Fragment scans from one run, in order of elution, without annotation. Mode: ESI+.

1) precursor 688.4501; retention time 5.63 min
m/z (Th),intensity
89.0612,0.07
103.0381,0.09
147.0664,0.07
199.1679,1.00
200.1713,0.19
288.2238,0.04
326.2137,0.03
349.1844,0.07
473.3169,0.04
627.4070,0.06
653.4116,0.04
665.3862,0.04
671.4012,0.04
688.4546,0.64

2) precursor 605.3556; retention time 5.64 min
m/z (Th),intensity
173.0552,0.04
190.0813,0.17
191.0838,0.02
199.1693,0.02
227.2040,0.02
256.2631,0.04
308.2588,0.03
416.2782,0.09
417.2509,0.03
417.2896,0.02
529.3192,0.02
547.3427,0.05
602.3989,0.06
605.3515,1.00

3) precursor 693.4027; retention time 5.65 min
m/z (Th),intensity
103.0377,0.03
199.1665,0.05
200.1776,0.04
201.1814,0.05
298.1819,0.03
349.1831,0.07
351.1302,0.03
367.1666,0.03
371.1601,0.17
407.1913,0.04
652.0608,0.03
690.4647,0.05
691.4694,0.08
693.4012,1.00

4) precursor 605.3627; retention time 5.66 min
m/z (Th),intensity
89.0579,0.18
133.0308,0.21
133.0853,0.15
173.0523,0.29
177.1087,0.12
190.0830,1.00
199.1679,0.13
239.2369,0.12
256.2557,0.16
308.2577,0.18
388.2849,0.27
416.2807,0.73
547.3459,0.17
603.4091,0.12

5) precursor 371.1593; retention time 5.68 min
m/z (Th),intensity
82.0717,0.06
134.0212,0.05
151.0766,0.05
163.0895,0.06
173.1164,0.07
186.0760,0.08
197.1329,0.05
199.1620,0.05
296.3254,0.05
305.2637,0.05
329.2009,0.05
346.1842,0.05
369.1989,0.07
371.1590,1.00

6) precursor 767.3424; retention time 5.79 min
m/z (Th),intensity
89.0572,0.13
133.0838,0.11
144.0751,0.10
177.1077,0.12
185.1323,0.09
447.2585,0.09
503.3771,0.11
647.2997,0.15
648.2987,0.17
707.3219,0.23
709.3511,0.14
746.3271,0.14
763.3937,0.11
767.3511,1.00

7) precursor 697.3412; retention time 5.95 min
m/z (Th),intensity
333.2505,0.11
385.1876,0.11
457.2646,0.13
459.2790,0.11
577.2925,0.15
578.2955,0.11
635.3360,0.13
637.3126,0.18
638.3365,0.14
694.3386,0.12
694.4447,0.18
695.3602,0.42
695.4814,0.12
697.3472,1.00

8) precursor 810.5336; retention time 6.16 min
m/z (Th),intensity
87.0458,0.13
89.0599,0.47
121.0621,0.09
131.0746,0.07
133.0845,0.51
177.1124,0.30
247.2055,0.30
291.2315,0.21
317.2518,0.06
451.2324,0.08
539.2785,0.08
802.0314,0.18
803.0262,0.07
810.5359,1.00

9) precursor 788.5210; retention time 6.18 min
m/z (Th),intensity
89.0593,0.14
133.0854,0.19
177.1106,0.08
227.2000,1.00
228.2032,0.12
247.2043,0.05
291.2304,0.03
780.0054,0.03
788.5181,0.18

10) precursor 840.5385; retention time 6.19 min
m/z (Th),intensity
89.0608,0.01
133.0872,0.02
227.2001,0.08
228.2041,0.05
229.2057,0.02
639.3572,0.02
836.5858,0.05
837.5003,0.03
837.5967,0.02
838.0012,0.02
838.5062,0.02
840.5391,1.00

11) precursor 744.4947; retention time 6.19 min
m/z (Th),intensity
89.0593,0.07
133.0853,0.09
177.1109,0.03
227.2002,1.00
228.2034,0.13
729.5004,0.05
744.4945,0.06

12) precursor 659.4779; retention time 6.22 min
m/z (Th),intensity
89.0595,0.05
133.0854,0.06
227.2003,1.00
228.2038,0.15
641.4477,0.10
642.4537,0.04
659.4775,0.17

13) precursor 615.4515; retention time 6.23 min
m/z (Th),intensity
89.0597,0.05
133.0855,0.05
227.2002,1.00
228.2038,0.15
597.4213,0.17
598.4250,0.06
615.4517,0.19

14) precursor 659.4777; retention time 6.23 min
m/z (Th),intensity
89.0594,0.05
133.0855,0.06
227.2003,1.00
228.2036,0.15
641.4473,0.09
642.4514,0.03
659.4777,0.17

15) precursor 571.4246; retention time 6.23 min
m/z (Th),intensity
89.0598,0.04
133.0855,0.04
227.2002,1.00
228.2034,0.15
553.3940,0.16
554.3984,0.05
571.4242,0.10

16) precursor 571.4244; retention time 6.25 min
m/z (Th),intensity
89.0595,0.04
133.0852,0.03
227.2002,1.00
228.2040,0.16
553.3945,0.13
554.3979,0.04
571.4243,0.09

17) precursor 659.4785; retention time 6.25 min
m/z (Th),intensity
89.0595,0.05
133.0855,0.06
227.2003,1.00
228.2037,0.15
641.4479,0.09
642.4493,0.03
659.4772,0.16

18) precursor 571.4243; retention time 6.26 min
m/z (Th),intensity
89.0595,0.03
133.0856,0.04
227.2000,1.00
228.2035,0.15
553.3948,0.19
554.3977,0.06
571.4243,0.13

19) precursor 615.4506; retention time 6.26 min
m/z (Th),intensity
89.0596,0.05
133.0855,0.05
227.2001,1.00
228.2036,0.14
597.4206,0.13
598.4245,0.04
615.4501,0.13

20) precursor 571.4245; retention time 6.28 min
m/z (Th),intensity
89.0596,0.04
133.0855,0.04
227.2002,1.00
228.2035,0.14
553.3945,0.14
554.3972,0.04
571.4235,0.10

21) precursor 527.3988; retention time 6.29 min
m/z (Th),intensity
227.2003,1.00
228.2035,0.17
509.3680,0.15
510.3724,0.04
527.3982,0.05

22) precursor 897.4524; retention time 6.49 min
m/z (Th),intensity
133.0875,0.14
718.3824,0.12
775.4155,0.20
777.4005,0.13
835.4423,0.20
836.4367,0.15
837.4197,0.16
837.4589,0.15
893.4636,0.28
893.5772,0.12
893.6194,0.16
895.4763,0.76
895.5783,0.14
897.4462,1.00

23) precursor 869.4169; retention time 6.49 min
m/z (Th),intensity
117.0672,0.11
131.0855,0.12
133.0847,0.12
171.1156,0.12
181.0996,0.17
227.1995,0.11
291.2454,0.12
307.2426,0.14
749.3792,0.12
809.3967,0.16
810.3940,0.13
811.3979,0.12
867.4508,0.22
869.4186,1.00

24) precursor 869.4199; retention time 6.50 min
m/z (Th),intensity
118.0839,0.13
135.1191,0.18
171.1067,0.16
185.1300,0.21
307.2387,0.30
325.2824,0.23
507.3142,0.17
809.3940,0.31
810.3942,0.14
811.3981,0.14
865.4549,0.16
867.0328,0.13
867.4351,0.24
869.4155,1.00

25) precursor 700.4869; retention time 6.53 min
m/z (Th),intensity
143.1059,0.74
171.1375,1.00
227.1995,0.37
241.2185,0.19
247.2102,0.15
309.2749,0.28
598.0696,0.14
637.3640,0.24
697.3840,0.43
697.4390,0.24
698.3791,0.45
698.4352,0.18
698.9384,0.15
700.4893,0.72

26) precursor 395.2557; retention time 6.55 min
m/z (Th),intensity
121.0639,0.05
125.0948,0.04
139.0045,0.04
141.1273,0.06
158.1074,0.04
185.0346,0.04
227.1988,0.04
318.0079,0.05
356.2780,0.06
377.2310,0.05
377.2910,0.07
393.2089,0.10
393.2811,0.08
395.2555,1.00

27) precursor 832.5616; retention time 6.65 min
m/z (Th),intensity
87.0445,0.21
95.0886,0.08
133.0855,0.07
177.1128,0.09
227.2004,1.00
228.2010,0.07
229.1961,0.07
271.1588,0.07
271.2310,0.07
335.2924,0.09
409.3121,0.09
829.0666,0.10
829.5230,0.14
832.5543,0.62

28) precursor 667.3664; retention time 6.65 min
m/z (Th),intensity
133.0843,0.23
199.1315,0.09
221.1380,0.08
227.2015,0.68
228.2091,0.10
307.2628,0.13
325.2690,0.33
326.2692,0.08
427.2834,0.14
547.3215,0.12
605.3556,0.13
607.3497,0.36
665.3888,0.24
667.3689,1.00

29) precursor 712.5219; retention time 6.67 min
m/z (Th),intensity
89.0591,0.22
119.0818,0.09
133.0827,0.32
187.0959,0.10
188.1017,0.09
227.2025,0.40
307.2637,0.53
308.2713,0.12
325.2756,0.79
326.2787,0.20
695.4979,0.17
708.4565,0.09
710.4389,0.11
712.5246,1.00

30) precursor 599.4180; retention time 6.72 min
m/z (Th),intensity
133.0837,0.04
227.2000,1.00
228.2034,0.15
255.2282,0.03
599.4183,0.18

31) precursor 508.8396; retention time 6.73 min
m/z (Th),intensity
89.0597,0.05
133.0849,0.15
188.1042,0.05
193.1980,0.04
211.2081,0.04
221.1371,0.05
227.1994,0.47
228.2019,0.05
255.2306,1.00
256.2314,0.16
257.2379,0.05
395.2264,0.05
500.3389,0.04
507.2896,0.08

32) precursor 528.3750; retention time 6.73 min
m/z (Th),intensity
89.0592,0.19
133.0858,0.13
174.0744,0.06
227.1960,0.06
255.1927,0.05
255.2315,1.00
256.2360,0.23
303.1039,0.08
457.2537,0.05
509.3915,0.06
525.3771,0.05
526.3109,0.05
526.3378,0.06
526.4005,0.06

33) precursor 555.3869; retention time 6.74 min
m/z (Th),intensity
89.0592,0.03
227.1999,1.00
228.2024,0.14
255.2311,0.11
555.3914,0.14

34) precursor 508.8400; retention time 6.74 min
m/z (Th),intensity
85.1029,0.04
89.0590,0.11
133.0854,0.20
166.0919,0.04
177.1119,0.07
227.1998,1.00
228.2011,0.11
255.2321,0.99
256.2332,0.25
333.1884,0.04
493.3422,0.04
497.8461,0.04
500.8293,0.05
508.8331,0.06

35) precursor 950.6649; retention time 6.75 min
m/z (Th),intensity
89.0607,0.10
133.0848,0.14
177.1122,0.05
255.2317,1.00
256.2353,0.10
950.6638,0.51

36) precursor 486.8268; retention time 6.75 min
m/z (Th),intensity
85.1027,0.04
89.0577,0.10
133.0853,0.07
177.1182,0.05
211.2057,0.09
212.2078,0.04
255.2311,1.00
256.2350,0.15
257.2354,0.04
414.2600,0.04
478.3107,0.05
478.8150,0.05
484.3355,0.04
485.2819,0.18

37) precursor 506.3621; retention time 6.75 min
m/z (Th),intensity
89.0603,0.14
123.1179,0.04
133.0856,0.06
177.1113,0.06
188.1048,0.05
211.2101,0.05
227.2002,0.73
255.2313,1.00
256.2351,0.19
298.2909,0.04
392.7506,0.04
395.2294,0.04
497.8724,0.04
504.3076,0.05

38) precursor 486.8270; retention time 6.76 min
m/z (Th),intensity
89.0600,0.08
109.0985,0.04
133.0848,0.12
177.1083,0.05
210.1183,0.04
211.2086,0.04
233.2276,0.04
255.2316,1.00
256.2375,0.12
257.2444,0.03
413.2502,0.08
478.3083,0.05
478.8247,0.04
485.2715,0.18

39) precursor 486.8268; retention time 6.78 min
m/z (Th),intensity
81.0700,0.05
89.0606,0.08
133.0845,0.12
166.0871,0.08
177.1135,0.04
177.1608,0.05
211.2036,0.07
255.2316,1.00
256.2350,0.14
257.2384,0.04
373.7225,0.05
377.2156,0.04
413.2517,0.05
485.2669,0.20

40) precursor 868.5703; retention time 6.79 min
m/z (Th),intensity
89.0602,0.01
133.0840,0.03
255.2305,0.06
256.2362,0.08
257.2367,0.03
639.3535,0.01
864.6172,0.07
865.6195,0.04
868.5707,1.00

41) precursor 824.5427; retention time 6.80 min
m/z (Th),intensity
133.0860,0.02
255.2316,0.07
256.2355,0.05
257.2389,0.03
595.3298,0.02
820.5881,0.04
821.5870,0.02
824.5443,1.00

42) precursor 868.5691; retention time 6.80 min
m/z (Th),intensity
255.2309,0.10
256.2361,0.08
257.2389,0.04
639.3588,0.02
864.6182,0.08
865.6151,0.04
868.5685,1.00

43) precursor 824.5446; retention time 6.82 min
m/z (Th),intensity
133.0865,0.01
255.2324,0.06
256.2346,0.07
257.2381,0.02
595.3262,0.02
820.5929,0.06
821.5908,0.02
824.5434,1.00

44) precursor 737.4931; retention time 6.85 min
m/z (Th),intensity
735.4880,1.00
737.4949,0.10

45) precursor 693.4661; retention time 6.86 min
m/z (Th),intensity
691.4613,1.00
693.4667,0.10

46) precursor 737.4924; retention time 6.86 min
m/z (Th),intensity
735.4874,1.00
737.4937,0.10

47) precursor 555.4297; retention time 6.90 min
m/z (Th),intensity
133.0852,0.04
255.2316,1.00
256.2346,0.17
537.3998,0.15
538.4035,0.05
555.4285,0.06

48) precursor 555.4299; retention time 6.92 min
m/z (Th),intensity
255.2312,1.00
256.2346,0.17
537.3986,0.14
538.4014,0.05
555.4285,0.06

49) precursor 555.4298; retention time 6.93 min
m/z (Th),intensity
89.0594,0.04
255.2317,1.00
256.2347,0.19
537.4003,0.17
538.4022,0.05
555.4308,0.07

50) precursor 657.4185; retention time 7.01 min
m/z (Th),intensity
95.0823,0.03
147.1184,0.06
159.1171,0.04
164.0409,0.04
215.1267,0.05
221.1214,0.04
252.1870,0.04
257.2392,0.04
359.2278,0.04
519.2747,0.03
525.3578,0.03
655.3737,0.04
655.4409,0.05
657.4185,1.00

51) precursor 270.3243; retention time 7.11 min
m/z (Th),intensity
158.1051,0.66
167.0847,0.94
175.1514,0.78
212.1263,1.00

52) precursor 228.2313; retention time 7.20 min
m/z (Th),intensity
211.1321,0.05
220.0779,0.08
228.2340,1.00

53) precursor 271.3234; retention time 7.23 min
m/z (Th),intensity
85.0997,1.00
111.0733,0.45
125.1359,0.59
204.1147,0.78
252.2420,0.51

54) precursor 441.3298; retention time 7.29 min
m/z (Th),intensity
89.0587,0.48
94.0634,0.47
95.0873,0.48
97.0627,0.60
180.1808,0.42
227.1315,0.48
248.2016,0.57
272.2586,0.58
284.8387,0.50
295.1641,0.57
329.1344,0.43
386.3081,0.55
439.2307,0.43
439.2987,1.00

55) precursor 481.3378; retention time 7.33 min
m/z (Th),intensity
89.0555,0.05
131.0679,0.08
133.0880,0.14
177.1111,0.16
199.1203,0.04
221.0589,0.04
243.1548,0.04
270.2532,0.06
283.2603,1.00
284.2661,0.08
285.2745,0.04
303.2812,0.05
446.5095,0.04
479.3312,0.20

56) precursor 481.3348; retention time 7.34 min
m/z (Th),intensity
87.0466,0.07
89.0586,0.18
121.1013,0.04
133.0857,0.10
177.1113,0.09
221.1368,0.05
239.2345,0.04
283.2605,1.00
284.2674,0.13
470.3191,0.04
479.3385,0.15

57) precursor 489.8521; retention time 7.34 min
m/z (Th),intensity
80.0555,0.04
83.0468,0.04
87.0432,0.04
89.0593,0.20
133.0149,0.04
133.0833,0.12
177.1111,0.14
239.2336,0.08
283.2629,1.00
284.2665,0.08
285.2671,0.04
377.2177,0.06
389.3311,0.04
488.2944,0.12

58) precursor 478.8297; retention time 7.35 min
m/z (Th),intensity
89.0599,0.17
102.0664,0.03
133.0828,0.06
177.1129,0.12
221.1353,0.06
239.2372,0.04
283.2633,1.00
284.2647,0.16

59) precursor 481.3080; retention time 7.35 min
m/z (Th),intensity
89.0588,0.06
117.0911,0.03
133.0849,0.15
177.1089,0.06
221.1391,0.03
239.2316,0.02
283.2617,0.71
284.2679,0.15
470.3170,0.02
471.3136,0.03
478.8012,0.02
478.8293,0.03
479.3416,0.05
481.3069,1.00

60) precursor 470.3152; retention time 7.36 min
m/z (Th),intensity
89.0598,0.08
132.0490,0.05
133.0838,0.12
137.1283,0.04
188.1108,0.08
221.1537,0.05
239.2324,0.09
276.1579,0.05
283.2601,1.00
284.2172,0.04
284.2673,0.32
303.1316,0.04
407.2339,0.05
467.3589,0.04

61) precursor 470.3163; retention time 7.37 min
m/z (Th),intensity
97.0691,0.08
97.1034,0.07
113.0613,0.06
127.1117,0.06
133.0889,0.11
188.0983,0.07
232.1302,0.07
239.2383,0.13
283.2625,1.00
284.2690,0.36
351.2437,0.06
379.6769,0.07
419.2253,0.07
470.3178,0.18

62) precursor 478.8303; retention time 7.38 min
m/z (Th),intensity
81.0711,0.05
89.0606,0.06
133.0847,0.08
144.0804,0.04
239.2365,0.09
255.2494,0.05
256.2325,0.03
276.1711,0.03
283.2243,0.05
283.2607,1.00
284.2644,0.08
351.2405,0.03
470.3126,0.08
470.8163,0.04

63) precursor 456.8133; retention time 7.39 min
m/z (Th),intensity
89.0566,0.15
140.1471,0.06
161.0625,0.06
177.1159,0.21
218.1039,0.07
239.2324,0.10
240.2433,0.07
283.2627,1.00
284.2661,0.14
292.1302,0.06
292.6961,0.07
307.2719,0.07
446.2708,0.07
454.3198,0.08

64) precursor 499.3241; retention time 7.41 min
m/z (Th),intensity
87.0352,0.02
141.0860,0.02
171.1387,0.03
210.1171,0.02
233.1122,0.02
275.1693,0.02
283.2627,0.14
284.2687,0.08
323.2529,0.02
373.2443,0.03
377.7097,0.02
492.3355,0.06
496.9783,0.03
499.3244,1.00

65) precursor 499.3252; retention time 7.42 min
m/z (Th),intensity
113.1369,0.03
133.0831,0.05
165.1618,0.04
166.0907,0.06
177.1118,0.04
190.8987,0.03
210.1251,0.05
227.2057,0.06
237.1270,0.03
283.2645,0.19
284.2693,0.04
453.3232,0.05
497.3494,0.05
499.3260,1.00

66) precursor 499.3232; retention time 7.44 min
m/z (Th),intensity
89.0612,0.06
109.0994,0.06
117.0889,0.04
161.1304,0.05
199.1791,0.08
201.1138,0.04
261.2555,0.06
262.2563,0.05
283.2638,0.10
364.3283,0.05
381.2825,0.06
441.3587,0.04
463.2442,0.05
499.3250,1.00

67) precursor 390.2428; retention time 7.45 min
m/z (Th),intensity
87.0448,0.11
89.0582,0.10
163.0249,0.07
218.0992,0.10
240.1010,0.13
251.0762,0.07
283.2542,0.05
352.9301,0.10
374.1973,0.07
388.2030,0.15
390.2424,1.00

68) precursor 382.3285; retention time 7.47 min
m/z (Th),intensity
87.0419,0.57
89.0523,0.89
111.0335,0.63
127.1548,0.94
205.0156,0.63
283.2644,0.74
288.1342,0.71
293.1978,0.86
300.1264,0.54
326.8022,0.63
336.3349,1.00
364.3158,0.63
365.3286,0.57
382.3305,0.57

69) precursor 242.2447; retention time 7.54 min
m/z (Th),intensity
85.0986,0.82
125.9274,1.00
189.1247,0.95

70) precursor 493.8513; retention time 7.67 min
m/z (Th),intensity
80.0586,0.05
85.1026,0.07
89.0607,0.07
97.1036,0.06
99.0800,0.07
133.0829,0.10
210.1147,0.05
283.2632,1.00
284.2618,0.16
373.2111,0.08
374.2187,0.07
477.3826,0.13
485.3385,0.09
485.8025,0.07

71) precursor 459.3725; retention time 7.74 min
m/z (Th),intensity
95.0849,0.14
102.0673,0.09
133.0830,0.09
134.0884,0.08
163.1499,0.07
180.1084,0.07
309.2420,0.07
309.2765,1.00
310.2807,0.57
311.2982,0.09
342.3613,0.07
370.9452,0.07
457.2717,0.12
457.3123,0.14

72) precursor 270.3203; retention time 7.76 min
m/z (Th),intensity
85.1079,1.00
159.9776,0.65

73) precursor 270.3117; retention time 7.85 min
m/z (Th),intensity
85.1027,0.15
127.1479,0.05
147.0431,0.04
226.8938,0.04
270.3146,1.00

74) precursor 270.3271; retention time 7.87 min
m/z (Th),intensity
85.1009,0.50
121.0640,0.67
254.1210,1.00

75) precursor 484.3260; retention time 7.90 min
m/z (Th),intensity
89.0596,0.13
95.0834,0.10
166.0732,0.11
177.1112,0.16
221.1175,0.08
274.2426,0.09
283.1781,0.18
311.2886,1.00
312.2939,0.09
377.2213,0.09
415.2603,0.09
481.4131,0.10
482.2509,0.10
482.7496,0.10

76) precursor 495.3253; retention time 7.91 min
m/z (Th),intensity
87.0439,0.03
89.0593,0.11
133.0849,0.12
155.0977,0.05
177.1131,0.11
221.1377,0.02
311.2949,0.75
312.2969,0.18
495.3237,1.00

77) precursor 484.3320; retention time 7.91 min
m/z (Th),intensity
85.1034,0.08
89.0586,0.05
95.0840,0.04
107.0659,0.04
111.1171,0.04
133.0850,0.22
153.1693,0.05
308.2620,0.05
311.2936,1.00
312.2968,0.12
421.2529,0.05
447.1848,0.06
468.4385,0.04
481.3590,0.07

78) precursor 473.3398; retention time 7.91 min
m/z (Th),intensity
85.1037,0.09
89.0584,0.09
102.0603,0.06
133.0871,0.20
134.0864,0.05
171.1386,0.06
177.1078,0.09
227.2004,0.20
283.1713,0.07
311.2953,1.00
312.2982,0.15
470.3596,0.05
471.3297,0.09
471.4279,0.05

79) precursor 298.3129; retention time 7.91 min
m/z (Th),intensity
109.1022,0.17
130.1205,0.22
155.1377,0.14
256.2335,0.16
256.2628,1.00
258.2558,0.14
283.1750,0.14

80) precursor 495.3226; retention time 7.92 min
m/z (Th),intensity
89.0598,0.10
97.0989,0.02
133.0879,0.10
134.0927,0.03
177.1100,0.04
188.0993,0.02
267.2677,0.03
311.2947,0.43
312.2992,0.10
313.3000,0.02
351.2112,0.02
484.3352,0.02
484.8374,0.02
495.3233,1.00

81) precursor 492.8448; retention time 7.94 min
m/z (Th),intensity
89.0581,0.10
109.1041,0.04
124.0826,0.05
133.0853,0.06
166.0900,0.03
177.1117,0.07
199.0992,0.03
221.1399,0.03
267.2638,0.07
311.2946,1.00
312.2983,0.12

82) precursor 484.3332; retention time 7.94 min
m/z (Th),intensity
89.0619,0.14
101.1007,0.05
131.0716,0.08
155.1014,0.07
177.1100,0.15
221.1390,0.10
232.1272,0.06
237.1608,0.09
311.2931,1.00
312.2971,0.42
446.1192,0.07
464.3714,0.06
464.4057,0.07
481.3378,0.06

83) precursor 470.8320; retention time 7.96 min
m/z (Th),intensity
83.0850,0.09
87.0462,0.10
127.1098,0.12
133.0844,0.25
141.0503,0.10
196.0890,0.09
209.7959,0.13
310.3156,0.11
311.2916,1.00
312.2997,0.20
433.3121,0.09
446.7975,0.10
457.2837,0.11
468.2997,0.09

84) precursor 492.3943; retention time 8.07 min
m/z (Th),intensity
137.1076,0.04
151.1444,0.06
163.0957,0.04
174.0014,0.04
175.1500,0.04
229.0481,0.08
311.2924,1.00
312.2683,0.07
312.2932,0.14
313.3034,0.09
373.3102,0.05
457.3642,0.04
487.3749,0.05
492.3922,0.07

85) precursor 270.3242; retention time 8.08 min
m/z (Th),intensity
81.0689,1.00
86.1021,0.86
142.8730,0.95
149.0698,0.81
226.2600,0.57
252.2290,0.70

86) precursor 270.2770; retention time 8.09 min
m/z (Th),intensity
167.0324,0.06
175.0957,0.07
228.1261,0.07
247.9584,0.03
248.9383,0.09
268.2211,0.04
268.2617,0.05
270.2766,1.00

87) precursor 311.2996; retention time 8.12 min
m/z (Th),intensity
85.1046,1.00
95.0876,0.67
116.1076,0.74
149.9225,0.72
174.2221,0.65
183.0774,0.47
185.1865,0.49
231.0315,0.74
251.2611,0.60
270.2043,0.58
270.3293,0.63
272.2919,0.58
274.1121,0.86
282.3001,0.77

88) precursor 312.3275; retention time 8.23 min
m/z (Th),intensity
83.0840,0.04
100.0841,0.03
268.0954,0.04
268.9734,0.04
270.2827,0.06
310.3225,0.05
312.3287,1.00

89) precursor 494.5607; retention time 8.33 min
m/z (Th),intensity
81.0616,0.08
87.0449,0.13
116.9941,0.07
127.1479,0.09
199.1639,0.07
227.2023,0.07
283.2661,0.07
329.2136,0.08
351.7493,0.09
434.3339,0.07
475.3049,0.09
492.4510,0.08
492.5426,0.11
494.5659,1.00

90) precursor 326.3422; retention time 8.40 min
m/z (Th),intensity
109.1011,0.11
111.1218,0.09
173.1364,0.11
226.0813,0.07
281.7771,0.11
282.3140,0.11
284.2914,0.84
285.3008,0.08
286.3068,0.26
324.3329,0.07
326.3438,1.00

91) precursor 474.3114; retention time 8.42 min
m/z (Th),intensity
98.9877,0.09
229.1126,0.09
249.0708,0.29
250.0814,0.09
305.1292,0.92
306.1272,0.17
361.1928,1.00
362.2009,0.21
417.1833,0.12
417.2542,0.25
418.2552,0.19
434.3147,0.12
471.3301,0.28
472.3423,0.30

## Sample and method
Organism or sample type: Homo sapiens
Acquired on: maXis
Study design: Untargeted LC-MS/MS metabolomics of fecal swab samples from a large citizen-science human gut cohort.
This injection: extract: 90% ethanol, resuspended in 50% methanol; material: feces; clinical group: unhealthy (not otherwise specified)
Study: AmericanGut3K dataset
Accession: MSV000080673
